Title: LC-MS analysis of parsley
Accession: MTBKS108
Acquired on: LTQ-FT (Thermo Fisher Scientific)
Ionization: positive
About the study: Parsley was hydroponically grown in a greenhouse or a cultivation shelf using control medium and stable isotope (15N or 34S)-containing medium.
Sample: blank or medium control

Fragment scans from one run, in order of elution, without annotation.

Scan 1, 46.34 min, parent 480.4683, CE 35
151.0041 7
159.1210 5
169.1075 8
249.0452 7
255.1646 12
266.0853 9
268.1376 18
279.0848 14
283.1118 12
286.8640 16
298.0959 5
333.3063 6
359.1382 15
375.1078 5
399.2937 13
416.8358 4
421.1864 15
422.2332 5
426.4488 14
434.3321 4
434.9730 5
442.1587 7
444.4154 7
445.1469 20
456.7488 9
462.1440 100
463.1178 22

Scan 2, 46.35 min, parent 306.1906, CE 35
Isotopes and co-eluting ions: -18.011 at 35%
99.0480 4
101.1096 4
115.0906 10
140.9605 5
143.0192 27
149.0644 6
165.0601 12
166.9028 8
168.9764 35
173.1668 4
183.1165 5
184.7943 5
186.8842 77
191.8384 4
202.0655 8
203.1612 6
206.2634 17
215.0173 13
225.0847 7
229.0538 10
234.2505 6
239.2584 6
242.2841 16
243.1051 71
247.1835 15
247.8094 14
250.0098 5
261.0708 5
261.9846 9
264.9034 39
270.7851 36
274.1395 9
278.3231 12
286.3194 12
288.0398 74
288.9329 100

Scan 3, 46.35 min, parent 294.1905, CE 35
98.9732 2
100.9522 10
111.0197 1
118.0684 1
121.0365 3
123.1263 11
170.9185 1
172.9547 4
195.0119 2
219.8707 2
230.1364 2
230.9215 18
235.0791 3
240.2773 2
249.1880 100
250.1571 1
252.2354 1
253.0879 5
258.9417 3
276.1461 12
277.0453 5

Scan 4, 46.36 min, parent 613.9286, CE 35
295.7428 100
357.1345 81
359.0609 28
493.3947 98
517.9632 52
528.1854 27
552.9326 81
573.3566 38
576.6726 42
578.0246 36
586.1733 70
595.4702 34
597.1544 49

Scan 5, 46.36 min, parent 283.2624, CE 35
83.0294 2
89.1140 2
93.0526 4
95.0370 14
96.9694 3
107.0169 5
109.0270 12
111.1456 2
121.0339 7
122.9663 6
125.0947 2
129.1407 3
133.1409 2
135.1194 16
137.0686 8
139.1271 3
140.9870 2
143.1240 2
149.0941 18
151.1257 8
152.9966 3
155.0831 3
163.1601 5
165.1412 2
169.0950 2
177.1683 7
191.2232 2
209.2209 5
225.2193 4
227.1493 4
236.9812 4
239.1033 2
241.1503 4
265.1681 100
267.0571 6
267.9843 3

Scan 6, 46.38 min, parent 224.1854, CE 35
154.1542 2
178.0532 3
182.9234 72
193.1507 1
196.1494 2
200.9356 3
206.9841 100
208.0905 12
209.8753 1

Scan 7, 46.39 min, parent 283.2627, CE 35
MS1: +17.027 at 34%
80.9497 6
82.9928 5
92.9069 7
95.0456 13
96.9779 3
100.8931 3
109.0948 17
121.0333 10
123.1043 9
124.9386 2
135.1633 17
137.0797 4
140.9999 4
149.0644 16
150.9091 5
155.1280 3
163.0508 8
165.1263 4
177.0822 6
179.1582 7
191.0652 6
195.1716 5
199.1580 2
209.0883 7
213.0737 6
221.2421 4
222.9984 3
225.2043 3
227.1389 4
236.9882 6
241.0648 5
241.8705 3
247.3119 55
265.2032 100
266.0035 3
266.8848 3

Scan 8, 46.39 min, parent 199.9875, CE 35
68.9210 1
73.9206 1
80.9886 1
83.9909 3
85.9882 1
93.0571 2
94.0072 1
96.9675 2
97.9567 1
106.9976 1
108.0086 1
110.9396 3
112.0511 3
122.0209 1
154.1182 2
158.8878 100
163.0171 2
176.8890 1
179.0534 1
181.0524 3
182.0630 7
183.1389 3

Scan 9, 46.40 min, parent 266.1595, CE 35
94.9575 4
97.1067 5
98.9106 3
100.0541 3
101.0472 3
111.0047 4
112.0122 2
122.9539 2
136.1005 1
140.8440 3
153.9290 1
167.1327 2
169.1729 1
179.2144 2
205.2016 1
220.1760 3
222.2621 3
223.9296 5
225.0756 8
233.0956 3
238.2623 7
247.9426 29
249.0554 100
251.1144 8
252.9851 3
257.2167 4

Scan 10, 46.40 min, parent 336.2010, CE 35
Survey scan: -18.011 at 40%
100.9722 9
113.0348 4
123.0184 91
137.0276 6
141.1350 16
143.1490 14
146.9479 9
148.8859 6
169.0110 24
178.9280 7
182.1376 7
182.9703 8
200.9285 19
208.0924 5
240.9830 4
242.9201 3
246.9686 3
251.0869 10
261.1106 4
261.9749 5
263.2613 5
264.0666 13
265.1470 10
273.2507 12
274.7202 3
290.1143 23
291.0315 64
295.1161 14
299.9554 14
301.0589 29
305.0432 17
314.0550 5
318.0331 100
318.8470 61
321.0397 6
327.3302 21

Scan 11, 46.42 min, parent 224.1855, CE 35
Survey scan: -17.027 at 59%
154.1308 2
164.9264 3
172.0392 1
177.8660 3
180.1065 1
182.8777 74
200.8090 5
207.1253 100
208.0997 14

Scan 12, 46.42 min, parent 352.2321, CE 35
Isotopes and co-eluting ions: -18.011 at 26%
101.0996 2
110.9545 5
115.0362 3
121.0233 6
122.8962 11
125.1089 10
131.1115 3
134.8332 2
141.0543 19
157.0094 3
173.9917 3
178.9418 7
195.1635 3
197.2195 4
230.0965 11
230.9409 5
243.2348 2
250.1226 2
254.8995 5
271.0797 7
276.2969 5
277.8050 4
285.0339 8
288.7190 32
290.1161 2
293.3268 5
294.3449 8
302.6813 5
311.3378 3
316.1465 4
316.8672 6
321.2144 4
324.2522 9
325.2242 4
334.2222 100
335.3506 5

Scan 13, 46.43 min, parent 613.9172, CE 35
353.0128 39
355.4030 68
515.8806 22
521.7755 45
524.7264 100
525.6586 39
567.2907 26
577.1564 60
578.2015 20
594.1979 70
595.1393 30
595.8250 49
611.6746 22

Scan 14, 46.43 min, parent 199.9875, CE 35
69.0839 2
70.0422 1
72.0592 2
80.9789 1
83.0776 1
83.8781 2
96.9912 4
108.1355 2
112.0364 2
113.9681 1
121.0207 1
121.9838 2
128.9834 1
140.1606 1
157.1526 3
158.8183 100
163.1092 3
179.0173 1
181.1739 6
182.0338 3
183.0121 1

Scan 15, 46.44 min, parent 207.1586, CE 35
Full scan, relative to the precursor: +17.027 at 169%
88.9068 21
100.9432 2
107.0393 2
123.0038 1
133.0157 51
145.0707 32
147.0741 2
151.0925 100
160.9969 2
163.1232 2
179.1004 2
188.9776 8
191.1127 3

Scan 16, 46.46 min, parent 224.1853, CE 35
146.9001 1
164.1638 2
178.0156 3
182.8274 77
193.0139 1
200.8638 5
206.0825 7
207.0661 100
208.1265 12
210.0264 1

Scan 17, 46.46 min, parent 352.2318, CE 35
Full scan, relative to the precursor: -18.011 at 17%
101.0064 6
109.0078 8
111.0416 2
113.0270 3
119.0987 4
123.1461 7
124.8722 2
130.9862 22
141.0816 15
156.8929 5
168.0121 2
177.1246 2
179.0816 9
180.9307 11
182.9151 3
195.1598 7
203.1041 4
234.0711 4
235.9442 3
239.9821 4
243.0984 3
254.8264 4
255.9812 3
263.8315 2
265.0788 8
270.2614 2
278.1272 15
288.9096 44
292.0869 4
292.7830 6
306.9272 9
313.0559 3
317.3137 3
321.8677 2
323.8236 3
334.2385 100

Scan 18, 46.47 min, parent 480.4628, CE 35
155.1710 15
156.9620 38
207.0326 9
293.8690 13
299.3097 10
327.0536 19
335.9736 12
355.8535 12
366.1524 19
398.7437 13
412.3283 8
422.2316 16
433.6563 12
441.9000 8
443.7893 23
444.9101 10
462.4709 77
463.3234 100

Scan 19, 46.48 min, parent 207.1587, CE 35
89.0244 20
107.0324 2
119.1204 2
133.0762 53
145.0397 34
146.9600 1
151.0479 100
162.9574 1
164.0504 1
165.8855 3
178.9622 2
189.1257 11
191.1010 2

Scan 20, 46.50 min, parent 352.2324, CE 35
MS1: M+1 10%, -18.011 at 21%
109.0873 4
113.0172 6
114.8493 11
122.9447 16
124.9133 10
130.9628 7
136.9010 12
139.1374 5
139.9347 3
142.9716 4
152.8513 3
173.1337 4
177.1230 8
179.0262 6
195.0013 3
203.9316 3
215.2528 3
229.0049 6
234.1424 3
240.1242 3
255.0985 9
256.2231 7
268.2318 9
279.3412 4
284.9246 10
289.2454 10
293.1383 8
294.0585 12
306.8624 4
310.6812 4
316.1320 3
324.2591 3
334.0447 100
335.0235 15
336.9875 10
343.4253 6

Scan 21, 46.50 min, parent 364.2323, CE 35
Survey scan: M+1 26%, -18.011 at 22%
115.0546 23
123.0507 22
124.9885 12
131.0557 5
137.0067 5
139.0523 13
140.9355 9
142.9749 6
144.9778 7
156.9588 4
168.9560 30
177.1465 5
182.9777 6
187.1255 4
195.1124 24
212.8311 9
214.8650 4
223.0526 8
224.0735 7
233.1172 10
241.0008 59
243.0495 5
251.2681 10
255.1419 5
260.8498 17
267.2005 13
272.2973 7
283.0170 13
299.9053 13
301.0462 100
311.3391 4
314.7171 4
318.2165 12
318.8987 13
346.0863 64
347.1711 51

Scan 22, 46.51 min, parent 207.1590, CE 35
89.0016 21
106.8848 3
118.9452 1
123.1266 1
133.0659 53
145.0754 37
147.1485 2
151.0903 100
161.1314 2
162.9917 2
164.9540 2
166.0041 3
179.1670 1
186.2324 2
189.0130 8
191.0716 2

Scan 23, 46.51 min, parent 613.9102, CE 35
267.2674 42
279.0958 11
523.2288 100
529.2723 15
567.1356 56
568.3773 17
572.5907 15
596.0387 15

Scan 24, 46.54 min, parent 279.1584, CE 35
94.9108 1
119.0649 1
123.1652 2
135.0858 2
148.9686 36
161.0610 2
166.9900 6
175.1002 1
193.0455 3
200.8615 5
204.9155 100
221.2079 3
233.2762 2
234.9463 4
237.1781 3
243.1673 6
251.2368 1
261.0473 21

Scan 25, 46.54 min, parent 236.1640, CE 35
151.0083 9
165.9855 100
180.0589 1
218.0447 1
221.0992 3

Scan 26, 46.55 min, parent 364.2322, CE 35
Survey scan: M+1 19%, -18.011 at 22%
109.0801 24
115.0206 33
123.0493 26
124.9970 11
141.0493 4
168.9184 13
178.9509 5
185.1783 4
195.1433 5
203.1477 14
204.1570 4
212.9072 13
214.8208 17
223.1555 16
232.9817 8
241.0124 47
249.8729 5
251.0937 14
261.0562 21
276.2587 5
282.9840 60
287.0250 8
296.9071 3
300.9403 100
304.3195 4
314.9797 4
318.0130 12
319.1933 12
322.8916 4
328.9898 12
331.7801 8
336.3736 11
337.1205 9
343.8138 5
346.1751 90
347.1750 26

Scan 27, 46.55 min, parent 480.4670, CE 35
247.2024 8
272.9881 15
274.2222 24
282.8843 23
304.9912 7
353.2819 16
383.3004 11
384.8914 8
427.0170 7
432.8766 9
435.0088 65
436.7797 15
438.7582 5
443.7274 35
462.1765 100
463.0587 23

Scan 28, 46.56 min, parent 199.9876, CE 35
80.9768 1
82.9138 3
83.9895 3
84.9690 1
92.8841 2
95.0681 2
96.0716 1
96.9250 2
97.8973 3
106.9748 1
111.0341 3
111.9548 1
121.0921 1
122.0938 2
128.1002 1
136.0119 2
154.9908 1
158.9478 100
182.0050 1
183.0849 2

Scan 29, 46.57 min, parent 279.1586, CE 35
95.1039 2
106.9292 3
120.9560 1
123.0648 2
136.9696 1
146.9383 1
148.9515 37
155.0166 1
156.8826 1
161.2093 2
165.1523 2
167.0240 2
173.1287 2
183.1920 2
201.1510 1
203.1687 2
204.8381 100
209.1526 2
219.2734 4
221.1600 3
223.0773 1
235.0350 2
237.2556 3
237.9960 3
243.1431 3
251.2091 2
261.1918 14
262.1700 2

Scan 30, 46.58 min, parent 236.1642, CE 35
151.0730 11
165.9544 100
221.1125 3

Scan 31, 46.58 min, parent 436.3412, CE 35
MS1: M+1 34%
138.9893 2
149.1468 1
250.1447 1
325.2943 2
354.8676 1
355.7968 2
362.2366 1
373.3505 2
379.0377 1
390.0999 6
391.1417 100
396.0731 2
400.7892 3
402.1326 1
419.3347 2

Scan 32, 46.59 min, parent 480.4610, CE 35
164.9833 34
168.9140 16
195.1004 23
205.0910 32
267.2664 24
278.0235 11
281.2232 34
315.2631 16
327.2358 58
333.2491 59
378.2336 54
393.2768 94
407.1493 23
409.0905 15
413.1546 33
417.1280 30
419.4719 23
420.8724 12
426.8631 41
434.4346 67
438.7791 100
444.2389 23
454.5435 17
462.2317 37
471.2239 18

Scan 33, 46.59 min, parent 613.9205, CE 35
268.7995 44
336.8021 36
346.0969 21
365.2181 36
371.9972 51
483.2385 33
493.7081 100
567.0127 36
568.1622 58
572.2178 35
579.4131 44
594.1783 38
596.0425 62

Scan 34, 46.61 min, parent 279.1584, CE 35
111.0355 1
137.0740 2
148.9672 24
165.1743 2
166.9775 5
182.8703 1
193.1377 2
204.8929 100
221.0827 6
223.0924 1
236.8494 2
237.9824 2
243.2573 3
251.2402 1
261.1469 11
263.0326 2

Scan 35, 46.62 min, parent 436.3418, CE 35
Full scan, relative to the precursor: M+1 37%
154.9556 1
260.2927 3
261.1576 1
279.2710 2
333.2154 2
348.0509 3
355.2198 2
373.0110 3
390.9268 100
406.9680 1
417.8984 4
418.7603 4

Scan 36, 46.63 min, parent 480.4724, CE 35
292.2722 57
295.2404 18
311.2921 27
362.8493 45
379.0605 26
411.2190 21
418.1904 97
435.2847 52
436.2108 53
437.3183 33
438.9080 76
442.8581 26
461.1462 28
462.1226 100
462.9104 100

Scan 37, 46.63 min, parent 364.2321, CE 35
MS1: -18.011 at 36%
109.0268 19
115.1120 26
122.9649 38
141.0584 5
143.0514 5
151.0521 5
163.0649 6
169.0106 37
175.2055 6
179.1072 3
193.7917 3
195.1746 18
196.9390 3
211.8061 4
212.8464 6
214.8166 8
222.9621 16
229.8595 4
232.1202 5
240.8245 52
243.0305 4
256.0553 6
261.0273 16
284.0985 4
287.3400 3
300.8254 100
310.1712 6
310.9193 3
314.7525 4
318.0951 11
318.8837 4
321.9938 14
327.1838 6
337.6727 4
346.1875 92
347.2440 43

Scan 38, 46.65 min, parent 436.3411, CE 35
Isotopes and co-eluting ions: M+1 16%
168.9861 2
223.1372 1
234.8895 1
237.0925 2
259.8493 2
260.8140 1
267.0436 1
279.0514 3
342.9036 1
355.3224 2
373.0103 2
376.2687 1
383.3600 2
390.3421 3
391.0365 100
392.3688 1
394.7032 5
401.0751 2
418.0311 4
419.0827 4
431.4678 2

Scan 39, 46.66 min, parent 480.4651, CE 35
270.8300 44
319.2669 15
322.0087 20
340.2924 36
349.8092 26
381.0930 69
385.0722 44
392.2711 49
395.2643 27
404.3730 52
418.6795 44
420.1913 22
421.3885 31
434.0889 100
444.1458 35
453.8060 20
461.7498 24
462.3765 42
463.0883 42

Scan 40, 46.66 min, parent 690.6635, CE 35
514.3018 44
609.5667 23
643.7112 33
664.8768 87
672.3586 96
673.3433 100
676.4331 50
